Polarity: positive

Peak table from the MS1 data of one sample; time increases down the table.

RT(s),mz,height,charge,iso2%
312,601.174,1.5e1,-,-
312,145.929,1.4e1,-,-
314,393.193,1.5e1,-,-
314,169.976,1.3e1,-,-
314,209.155,3.4e1,-,-
314,550.242,2.7e1,-,-
315,105.036,2.6e1,-,-
316,171.995,1.2e1,-,-
317,771.228,2.1e1,-,-
318,1530.309,5.0e1,-,-
318,633.085,3.7e1,-,-
318,631.112,2.3e1,-,-
318,401.161,2.1e1,-,-
318,713.230,1.0e1,-,-
318,829.181,5.6e1,1,-
318,1284.731,1.8e1,-,-
318,330.073,1.8e1,-,-
318,493.666,1.8e1,-,-
318,999.259,1.4e1,-,-
318,526.128,1.3e1,-,-
319,525.115,3.2e1,-,-
319,332.086,2.5e1,-,-
319,860.211,1.6e1,-,-
320,515.132,2.6e1,-,-
321,113.963,5.0e1,-,-
321,507.112,2.4e1,-,-
321,158.012,1.1e1,-,-
321,393.187,4.3e1,-,-
321,133.101,3.7e1,-,-
321,815.210,2.5e1,-,-
322,191.144,3.4e1,-,-
322,115.967,1.2e1,-,-
323,835.263,1.2e1,-,-
324,185.116,1.8e1,-,-
324,156.965,1.4e1,-,-
324,145.934,1.3e1,-,-
325,259.119,1.1e1,-,-
325,110.017,1.6e1,-,-
326,520.236,3.8e1,-,-
326,112.018,2.2e1,-,-
